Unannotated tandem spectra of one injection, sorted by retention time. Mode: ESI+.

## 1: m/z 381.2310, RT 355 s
379.298 82
379.166 75
377.161 64
366.305 100
365.274 65
348.282 60
343.197 58
335.196 80
281.178 62
244.848 62
237.111 93
224.140 100
205.196 65
147.943 64

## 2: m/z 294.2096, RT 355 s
292.192 50
275.199 100
266.285 44
261.214 54
237.108 41
220.059 47
219.206 42
147.114 52
135.085 62
133.064 71
116.842 33

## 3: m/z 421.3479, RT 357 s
396.914 57
394.107 68
363.340 58
357.152 59
355.147 91
337.715 62
279.186 59
265.166 57
265.143 65
245.029 59
244.882 59
237.118 100
149.129 57
131.081 64

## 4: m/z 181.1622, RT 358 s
181.159 100
164.153 23
163.147 11
159.975 18

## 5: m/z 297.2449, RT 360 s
297.241 100
295.222 10
295.082 14
282.270 16
279.229 13
267.003 11
257.253 10
247.201 11
241.066 11
233.123 14
181.171 12
137.138 12
133.103 13
126.004 3

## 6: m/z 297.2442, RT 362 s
295.237 56
295.175 63
295.149 63
279.149 55
258.240 23
257.251 100
251.223 58
250.146 69
248.069 60
219.215 40
208.169 58
113.984 26
93.894 52
92.862 47

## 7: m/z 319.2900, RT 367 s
319.289 17
317.207 59
299.162 26
295.076 13
258.151 21
221.117 14
169.200 15
161.092 24
161.075 12
152.107 15
151.095 100
133.079 36
125.128 17
113.130 22

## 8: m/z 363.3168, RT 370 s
363.314 50
361.222 42
347.150 45
323.221 48
319.219 46
291.116 45
273.215 46
257.243 44
196.128 74
195.121 100
195.013 53
177.110 40
133.092 55
127.148 43

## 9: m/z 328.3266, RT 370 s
328.328 8
312.320 13
311.314 35
310.308 100
309.255 14
292.731 8
288.240 9
284.229 8
280.860 8
280.297 8
268.155 12
239.229 18
219.206 9
103.038 11

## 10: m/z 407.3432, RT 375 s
407.348 36
405.258 100
404.361 25
404.159 21
369.164 21
364.304 27
343.843 22
340.155 31
339.155 99
301.275 24
293.208 23
133.862 23
133.096 21
113.133 21

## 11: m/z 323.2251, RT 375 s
321.240 100
321.139 20
312.312 23
311.205 19
277.210 20
265.870 22
249.146 24
214.062 18
188.184 25
185.152 21
167.029 20
121.097 23
119.885 22
105.046 23

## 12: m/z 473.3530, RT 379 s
470.374 66
407.157 100
405.249 66
402.202 66
392.174 87
366.143 61
357.172 75
321.693 67
283.737 76
259.240 69
227.201 63
195.167 63
151.090 64
133.083 67

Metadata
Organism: Homo sapiens
Mass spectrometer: maXis
Preparation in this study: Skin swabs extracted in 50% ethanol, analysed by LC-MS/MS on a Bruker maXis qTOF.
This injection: material: facial skin swab; time: day 4
Title: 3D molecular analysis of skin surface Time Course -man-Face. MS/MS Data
